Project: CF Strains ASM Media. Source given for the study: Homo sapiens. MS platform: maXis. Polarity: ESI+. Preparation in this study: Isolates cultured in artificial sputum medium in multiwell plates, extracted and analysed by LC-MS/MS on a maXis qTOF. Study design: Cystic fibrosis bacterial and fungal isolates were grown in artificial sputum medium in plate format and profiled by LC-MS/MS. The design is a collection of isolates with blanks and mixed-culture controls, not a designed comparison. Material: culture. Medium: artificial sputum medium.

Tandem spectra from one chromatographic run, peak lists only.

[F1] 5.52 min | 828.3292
Moderate (10-30%)	426.162 / 429.175 / 184.078 / 715.043 / 138.909 / 427.169 / 273.995 / 773.995 / 736.226
Intense (above 30% of base peak)	425.158

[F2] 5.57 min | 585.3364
Moderate (10-30%)	202.110 / 217.124 / 372.223 / 354.944 / 242.136 / 540.908 / 102.098 / 202.954
Intense (above 30% of base peak)	216.123 / 371.221

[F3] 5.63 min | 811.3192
Faint (below 10%)	410.165 / 428.145
Moderate (10-30%)	426.142 / 409.162 / 427.135
Intense (above 30% of base peak)	425.138

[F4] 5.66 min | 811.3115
Faint (below 10%)	409.162
Moderate (10-30%)	427.137
Intense (above 30% of base peak)	425.137 / 426.141

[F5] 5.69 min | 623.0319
Intense (above 30% of base peak)	409.162 / 540.005 / 623.031 / 558.010 / 621.415 / 462.175 / 478.988 / 496.224 / 371.177 / 285.944

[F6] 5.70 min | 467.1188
Moderate (10-30%)	123.128 / 168.985 / 410.161 / 153.102 / 167.063 / 409.210 / 164.934 / 204.141 / 222.886
Intense (above 30% of base peak)	409.161

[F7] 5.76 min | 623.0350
Moderate (10-30%)	415.972 / 186.133 / 140.057 / 295.072
Intense (above 30% of base peak)	623.036 / 540.006 / 477.987 / 409.161 / 455.991 / 541.001

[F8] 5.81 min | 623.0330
Moderate (10-30%)	558.013 / 475.998 / 539.547 / 297.776
Intense (above 30% of base peak)	623.034 / 540.007 / 282.279 / 455.995 / 453.197 / 333.953

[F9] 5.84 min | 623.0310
Moderate (10-30%)	475.994 / 262.265 / 287.949
Intense (above 30% of base peak)	623.029 / 540.004 / 558.017 / 333.940 / 393.977 / 477.987 / 95.089

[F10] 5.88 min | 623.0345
Moderate (10-30%)	311.960 / 372.849 / 457.993 / 457.015 / 351.957 / 352.108 / 558.003 / 567.133
Intense (above 30% of base peak)	540.009 / 623.033

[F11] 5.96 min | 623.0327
Moderate (10-30%)	456.088 / 558.016
Intense (above 30% of base peak)	623.029 / 475.988 / 540.004 / 455.993 / 415.977 / 276.138 / 477.988 / 476.077

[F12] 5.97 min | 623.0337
Moderate (10-30%)	351.951 / 541.014 / 463.385 / 212.258 / 324.137
Intense (above 30% of base peak)	539.999 / 558.007 / 477.997 / 623.030 / 311.949

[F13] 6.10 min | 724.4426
Faint (below 10%)	410.740 / 270.107 / 176.926 / 109.106 / 206.111 / 326.787 / 629.205
Moderate (10-30%)	438.198 / 439.207
Intense (above 30% of base peak)	437.194

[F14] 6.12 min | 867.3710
Faint (below 10%)	455.173
Moderate (10-30%)	454.169 / 437.191
Intense (above 30% of base peak)	453.168

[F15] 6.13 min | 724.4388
Faint (below 10%)	427.653 / 453.181 / 438.234 / 573.127 / 313.377
Moderate (10-30%)	439.202 / 367.266 / 438.196 / 325.218
Intense (above 30% of base peak)	437.196

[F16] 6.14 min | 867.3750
Faint (below 10%)	456.180 / 455.213 / 453.218 / 440.237 / 122.058 / 453.359
Moderate (10-30%)	437.195 / 455.164
Intense (above 30% of base peak)	453.170 / 454.171

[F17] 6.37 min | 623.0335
Moderate (10-30%)	289.975 / 133.100 / 356.958 / 333.951 / 63.926 / 283.018 / 309.948
Intense (above 30% of base peak)	540.006 / 623.029 / 558.024

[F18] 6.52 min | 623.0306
Intense (above 30% of base peak)	540.011 / 623.025 / 558.014 / 339.287 / 415.980 / 283.058 / 105.987 / 475.992 / 373.966 / 579.024

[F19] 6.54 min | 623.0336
Moderate (10-30%)	351.979 / 518.933
Intense (above 30% of base peak)	623.033 / 540.006 / 393.977 / 363.292 / 507.238 / 602.020 / 322.275 / 522.048

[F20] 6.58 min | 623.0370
Moderate (10-30%)	394.973 / 361.891 / 450.802 / 283.011
Intense (above 30% of base peak)	623.037 / 540.007 / 322.261 / 558.022 / 357.789 / 267.949

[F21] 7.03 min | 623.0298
Moderate (10-30%)	605.602 / 309.951
Intense (above 30% of base peak)	623.031 / 540.009 / 558.013 / 333.944 / 477.986 / 283.018 / 541.007 / 399.167

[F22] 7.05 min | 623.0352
Intense (above 30% of base peak)	455.988 / 283.018 / 341.304 / 621.420 / 475.991 / 265.011 / 623.032 / 342.310 / 185.951 / 329.714

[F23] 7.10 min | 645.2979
Moderate (10-30%)	645.307 / 526.258 / 399.279 / 110.072 / 460.280 / 290.023 / 387.679
Intense (above 30% of base peak)	465.234 / 286.988 / 466.240

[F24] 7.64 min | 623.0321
Intense (above 30% of base peak)	623.035 / 540.011 / 619.441 / 125.993 / 415.967 / 510.365 / 284.981 / 287.952 / 155.007 / 87.048

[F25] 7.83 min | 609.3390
Faint (below 10%)	88.043 / 221.221 / 86.099 / 308.766 / 184.072 / 190.854 / 155.013 / 321.269 / 549.324
Intense (above 30% of base peak)	609.337

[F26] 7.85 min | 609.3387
Moderate (10-30%)	184.073 / 343.223 / 341.303 / 241.906 / 117.094 / 296.056 / 324.223 / 185.080 / 383.284
Intense (above 30% of base peak)	609.338

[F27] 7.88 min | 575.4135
Faint (below 10%)	292.156
Moderate (10-30%)	139.052 / 363.163 / 135.112 / 255.101 / 203.177 / 405.191 / 164.929 / 140.066
Intense (above 30% of base peak)	575.412

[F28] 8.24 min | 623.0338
Intense (above 30% of base peak)	623.030 / 540.015 / 558.017 / 439.406 / 620.937 / 540.004 / 477.987 / 319.150 / 394.073 / 208.967

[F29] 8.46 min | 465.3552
Moderate (10-30%)	102.094 / 184.079 / 214.858 / 157.989 / 309.197 / 311.336 / 162.962
Intense (above 30% of base peak)	368.350 / 465.351 / 311.292

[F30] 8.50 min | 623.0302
Moderate (10-30%)	125.001 / 206.968 / 84.084 / 212.159
Intense (above 30% of base peak)	623.029 / 184.072 / 540.006 / 289.943 / 558.019 / 477.991

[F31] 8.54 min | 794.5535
Moderate (10-30%)	95.086 / 617.520 / 635.511 / 652.526 / 651.530 / 151.112 / 461.248
Intense (above 30% of base peak)	184.074 / 495.401 / 496.407

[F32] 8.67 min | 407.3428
Moderate (10-30%)	391.339 / 368.394 / 262.259 / 361.185 / 310.337 / 222.883 / 384.800
Intense (above 30% of base peak)	407.342 / 184.074 / 264.271

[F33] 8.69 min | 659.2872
Faint (below 10%)	215.076 / 501.209 / 583.258 / 301.132 / 307.127 / 629.549
Moderate (10-30%)	495.268 / 184.074 / 639.302
Intense (above 30% of base peak)	659.285

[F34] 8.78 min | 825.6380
Moderate (10-30%)	204.089 / 767.582 / 264.268 / 169.047 / 185.074 / 335.974 / 582.372 / 614.542 / 229.154
Intense (above 30% of base peak)	184.074

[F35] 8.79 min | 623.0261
Intense (above 30% of base peak)	540.007 / 623.035 / 264.269 / 539.317 / 558.018 / 621.413 / 477.984 / 619.388 / 620.477 / 102.093

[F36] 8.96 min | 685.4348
Faint (below 10%)	147.121 / 179.141 / 100.897 / 483.112 / 339.298 / 97.028 / 547.468
Moderate (10-30%)	120.971 / 439.211
Intense (above 30% of base peak)	685.436

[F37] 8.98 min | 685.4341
Moderate (10-30%)	184.074 / 204.135 / 511.339 / 682.338 / 135.126 / 347.305 / 431.224 / 682.493 / 242.290
Intense (above 30% of base peak)	685.435

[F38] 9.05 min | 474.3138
Moderate (10-30%)	202.110 / 149.033 / 270.980 / 79.031 / 332.322 / 105.073
Intense (above 30% of base peak)	362.188 / 306.126 / 250.065 / 363.192

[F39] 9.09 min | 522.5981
Moderate (10-30%)	184.072 / 398.318 / 142.963 / 429.171 / 520.580 / 264.264 / 476.411 / 124.999 / 210.111
Intense (above 30% of base peak)	522.599

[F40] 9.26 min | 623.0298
Moderate (10-30%)	88.080
Intense (above 30% of base peak)	623.024 / 540.006 / 264.268 / 184.076 / 101.065 / 381.290 / 437.397 / 521.335 / 158.972

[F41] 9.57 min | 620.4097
Intense (above 30% of base peak)	264.269 / 254.146 / 604.604 / 617.508 / 232.123 / 618.505 / 145.084 / 106.053 / 618.376 / 316.155

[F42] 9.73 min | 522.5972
Faint (below 10%)	270.311 / 240.271 / 100.138 / 478.582 / 164.080 / 479.409 / 463.286 / 156.075 / 184.072
Intense (above 30% of base peak)	522.596

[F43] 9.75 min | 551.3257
Faint (below 10%)	211.133 / 151.094 / 535.569 / 252.301
Moderate (10-30%)	264.266 / 508.545 / 549.375 / 186.081 / 369.356
Intense (above 30% of base peak)	551.325

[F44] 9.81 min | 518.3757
Moderate (10-30%)	362.198 / 270.312 / 305.134 / 474.321 / 418.257 / 306.131 / 473.312
Intense (above 30% of base peak)	361.193 / 417.254 / 515.345

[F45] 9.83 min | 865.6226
Moderate (10-30%)	495.308 / 605.539 / 863.567 / 613.159 / 863.641 / 104.111 / 482.531 / 643.536
Intense (above 30% of base peak)	865.621 / 603.536

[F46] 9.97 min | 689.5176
Faint (below 10%)	157.125 / 328.168 / 165.108 / 292.296 / 265.258
Moderate (10-30%)	184.072 / 686.665 / 686.445 / 87.048
Intense (above 30% of base peak)	689.515

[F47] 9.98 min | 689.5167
Faint (below 10%)	547.468 / 686.432 / 578.321 / 95.085 / 627.262 / 109.102 / 596.275
Moderate (10-30%)	549.485 / 184.070
Intense (above 30% of base peak)	689.516

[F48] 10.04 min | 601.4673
Faint (below 10%)	233.233 / 534.968 / 81.071 / 95.091 / 275.162 / 480.342 / 149.132 / 241.199 / 331.247
Intense (above 30% of base peak)	601.465

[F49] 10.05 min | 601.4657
Faint (below 10%)	211.144 / 271.075 / 211.101 / 177.138 / 598.639 / 195.149 / 599.376 / 231.197 / 523.303
Intense (above 30% of base peak)	601.466

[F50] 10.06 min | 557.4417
Faint (below 10%)	87.043 / 554.585 / 285.310 / 89.061 / 465.437 / 283.149 / 515.330 / 555.564 / 555.486
Intense (above 30% of base peak)	557.438

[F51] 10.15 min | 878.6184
Moderate (10-30%)	306.977 / 284.006 / 519.492 / 506.483 / 303.989
Intense (above 30% of base peak)	305.983 / 518.489 / 536.515 / 264.272 / 537.509

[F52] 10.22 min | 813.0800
Moderate (10-30%)	244.166 / 175.132 / 634.614 / 215.146 / 809.594 / 796.672 / 186.122 / 616.604
Intense (above 30% of base peak)	184.074 / 810.596

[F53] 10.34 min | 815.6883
Faint (below 10%)	252.272 / 796.681 / 815.686 / 104.111 / 157.103
Moderate (10-30%)	185.075 / 264.272 / 616.602 / 265.276
Intense (above 30% of base peak)	184.073

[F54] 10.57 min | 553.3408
Moderate (10-30%)	441.221 / 282.274 / 365.177 / 298.344 / 442.210 / 311.170
Intense (above 30% of base peak)	550.626 / 551.633 / 497.277 / 498.285

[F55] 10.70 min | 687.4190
Moderate (10-30%)	549.486 / 581.012 / 145.108 / 95.087 / 270.202 / 245.282 / 620.516 / 245.890
Intense (above 30% of base peak)	687.416 / 685.444

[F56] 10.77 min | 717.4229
Moderate (10-30%)	578.517 / 577.524 / 282.277 / 536.503 / 704.412
Intense (above 30% of base peak)	264.269 / 702.403 / 519.498 / 497.284 / 669.396

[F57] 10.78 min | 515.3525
Moderate (10-30%)	256.258 / 512.529 / 392.992 / 209.009 / 326.305 / 330.809 / 469.322 / 321.137 / 283.272
Intense (above 30% of base peak)	515.355

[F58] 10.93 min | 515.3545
Moderate (10-30%)	425.162 / 512.573 / 475.413 / 512.604 / 451.949 / 513.417 / 256.311 / 309.804 / 469.329
Intense (above 30% of base peak)	515.352

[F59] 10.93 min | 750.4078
Moderate (10-30%)	712.400 / 748.485 / 710.382 / 164.010 / 747.488 / 713.392 / 183.219
Intense (above 30% of base peak)	709.379 / 711.382 / 184.074

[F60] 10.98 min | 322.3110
Faint (below 10%)	189.131 / 222.183 / 149.095 / 110.074 / 211.017 / 282.330
Moderate (10-30%)	97.057 / 97.108 / 84.044
Intense (above 30% of base peak)	322.310

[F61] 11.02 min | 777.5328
Intense (above 30% of base peak)	157.122 / 184.082 / 721.477 / 777.538 / 775.524 / 215.163 / 285.907 / 659.354 / 774.511 / 206.149

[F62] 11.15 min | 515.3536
Faint (below 10%)	230.997 / 471.365 / 242.283
Moderate (10-30%)	283.257 / 96.076 / 256.266 / 334.972 / 408.792 / 465.201
Intense (above 30% of base peak)	515.355

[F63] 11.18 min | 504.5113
Moderate (10-30%)	399.229 / 457.308 / 102.093 / 311.182 / 466.412 / 95.085 / 457.278 / 189.999 / 501.364
Intense (above 30% of base peak)	504.512

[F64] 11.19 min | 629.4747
Faint (below 10%)	568.853 / 140.905
Moderate (10-30%)	264.275 / 341.194 / 134.017 / 278.270 / 231.134 / 191.022 / 317.210
Intense (above 30% of base peak)	629.475

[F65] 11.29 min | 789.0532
Moderate (10-30%)	785.506 / 789.057 / 261.166 / 215.163 / 785.588 / 652.566 / 157.123 / 644.547
Intense (above 30% of base peak)	184.074 / 786.599

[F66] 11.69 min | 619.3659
Moderate (10-30%)	616.586 / 133.088 / 413.981 / 574.374 / 415.981 / 226.952
Intense (above 30% of base peak)	619.365 / 315.055 / 521.216 / 522.230

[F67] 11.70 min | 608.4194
Faint (below 10%)	330.997 / 605.379 / 467.236 / 284.294 / 606.474 / 107.978 / 117.068 / 363.258 / 606.312
Intense (above 30% of base peak)	608.420

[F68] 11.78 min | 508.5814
Faint (below 10%)	492.549 / 469.372 / 448.309 / 256.263 / 506.522 / 284.333 / 88.077 / 254.303
Moderate (10-30%)	447.299
Intense (above 30% of base peak)	508.582

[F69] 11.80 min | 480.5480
Faint (below 10%)	162.016 / 128.952 / 231.019 / 217.078
Moderate (10-30%)	254.280 / 226.251 / 293.248 / 243.287 / 416.050
Intense (above 30% of base peak)	480.547

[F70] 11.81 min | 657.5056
Moderate (10-30%)	319.224 / 587.521 / 284.266 / 378.260 / 335.919 / 655.490 / 244.115 / 654.484 / 355.183
Intense (above 30% of base peak)	657.507

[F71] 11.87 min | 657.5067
Moderate (10-30%)	319.225 / 320.234 / 115.047 / 543.522 / 655.507 / 376.242 / 655.458 / 244.977
Intense (above 30% of base peak)	657.505 / 339.295

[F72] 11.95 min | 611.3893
Moderate (10-30%)	356.290 / 551.414 / 87.043 / 327.211 / 565.563 / 135.087 / 187.146 / 402.962 / 310.316
Intense (above 30% of base peak)	609.344

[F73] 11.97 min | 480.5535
Faint (below 10%)	270.321 / 321.207 / 458.310 / 461.263 / 254.290 / 272.292 / 299.144
Moderate (10-30%)	464.532 / 228.231
Intense (above 30% of base peak)	480.553

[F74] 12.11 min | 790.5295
Moderate (10-30%)	790.518 / 627.530 / 260.112 / 186.201 / 572.779 / 778.109 / 185.077 / 219.121 / 546.992
Intense (above 30% of base peak)	184.076

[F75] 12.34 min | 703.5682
Moderate (10-30%)	701.428 / 645.369 / 354.270 / 168.138 / 185.098 / 321.191 / 518.484 / 286.813 / 634.506
Intense (above 30% of base peak)	184.074

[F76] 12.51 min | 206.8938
Faint (below 10%)	125.072 / 53.040 / 148.109 / 119.092
Moderate (10-30%)	124.088 / 148.087 / 83.061 / 149.072 / 101.115
Intense (above 30% of base peak)	150.067

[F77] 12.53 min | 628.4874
Moderate (10-30%)	391.381 / 626.628 / 90.981 / 562.500 / 517.176 / 396.997 / 625.416 / 157.140
Intense (above 30% of base peak)	560.497 / 561.505

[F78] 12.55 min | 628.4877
Faint (below 10%)	115.078 / 561.584 / 625.913 / 585.432 / 182.149 / 313.285 / 371.238
Moderate (10-30%)	562.506
Intense (above 30% of base peak)	560.500 / 561.502

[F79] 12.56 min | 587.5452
Moderate (10-30%)	87.927 / 584.611 / 323.182 / 178.118 / 162.047 / 343.146 / 494.604 / 373.152 / 173.082
Intense (above 30% of base peak)	587.548

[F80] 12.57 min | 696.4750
Moderate (10-30%)	694.636 / 561.506 / 118.094 / 133.091 / 203.126 / 693.620 / 229.047 / 562.524 / 200.131
Intense (above 30% of base peak)	560.497

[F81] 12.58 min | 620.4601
Moderate (10-30%)	561.506 / 618.612 / 573.352 / 561.443 / 156.138 / 286.278 / 617.942 / 616.584 / 618.382
Intense (above 30% of base peak)	560.500

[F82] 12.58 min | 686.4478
Moderate (10-30%)	423.262 / 87.046 / 474.699 / 121.098 / 483.431 / 356.211 / 566.323 / 562.513
Intense (above 30% of base peak)	560.502 / 561.507

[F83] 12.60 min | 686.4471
Moderate (10-30%)	157.125 / 319.223 / 336.361 / 226.949 / 533.327 / 287.119 / 359.871 / 562.524
Intense (above 30% of base peak)	560.500 / 561.499

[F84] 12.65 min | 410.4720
Faint (below 10%)	115.963 / 349.215
Moderate (10-30%)	95.134 / 186.218 / 215.260 / 323.096 / 293.006 / 121.113 / 168.897
Intense (above 30% of base peak)	410.472

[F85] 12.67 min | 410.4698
Moderate (10-30%)	140.964 / 202.127 / 365.279 / 398.425 / 295.185 / 238.787 / 224.884 / 367.200 / 319.234
Intense (above 30% of base peak)	410.469

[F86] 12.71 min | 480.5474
Faint (below 10%)	229.230 / 96.096 / 80.957 / 150.087 / 286.338
Moderate (10-30%)	254.284 / 282.314 / 227.101 / 147.003
Intense (above 30% of base peak)	480.544

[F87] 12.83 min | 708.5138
Moderate (10-30%)	552.326 / 608.400 / 496.275 / 440.222 / 639.498
Intense (above 30% of base peak)	607.386 / 551.328 / 664.455 / 663.454 / 495.268

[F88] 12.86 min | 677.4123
Moderate (10-30%)	677.406 / 552.330 / 664.455 / 496.266 / 439.206
Intense (above 30% of base peak)	495.266 / 551.332 / 607.393 / 663.456 / 608.397

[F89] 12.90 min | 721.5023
Faint (below 10%)	685.530 / 664.453 / 496.264 / 495.004
Moderate (10-30%)	607.385 / 551.325 / 608.390 / 495.269 / 663.452
Intense (above 30% of base peak)	685.432

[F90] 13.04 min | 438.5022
Faint (below 10%)	111.117 / 238.051 / 112.111 / 174.014
Moderate (10-30%)	176.076 / 186.215 / 213.006 / 242.288 / 373.237
Intense (above 30% of base peak)	438.503

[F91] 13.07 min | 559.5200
Moderate (10-30%)	515.312 / 183.060 / 472.277 / 457.282 / 557.503 / 214.028 / 391.158 / 218.912 / 228.119
Intense (above 30% of base peak)	559.517

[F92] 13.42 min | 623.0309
Moderate (10-30%)	191.976 / 475.992 / 489.929
Intense (above 30% of base peak)	540.002 / 623.032 / 477.983 / 589.324 / 455.990 / 351.957 / 415.971

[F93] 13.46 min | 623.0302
Moderate (10-30%)	81.990 / 475.988 / 274.930 / 492.864 / 482.981 / 100.076
Intense (above 30% of base peak)	623.030 / 540.004 / 477.988 / 558.011

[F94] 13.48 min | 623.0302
Moderate (10-30%)	267.936 / 461.850 / 298.943
Intense (above 30% of base peak)	540.001 / 623.038 / 475.993 / 393.975 / 477.991 / 541.019 / 415.973

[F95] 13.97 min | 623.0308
Moderate (10-30%)	416.970 / 354.937 / 415.968
Intense (above 30% of base peak)	623.034 / 540.008 / 457.989 / 413.976 / 477.990 / 475.988 / 455.991

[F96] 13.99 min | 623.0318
Moderate (10-30%)	455.984 / 457.982 / 331.950 / 456.980 / 353.951
Intense (above 30% of base peak)	540.006 / 623.027 / 477.988 / 393.969 / 125.994
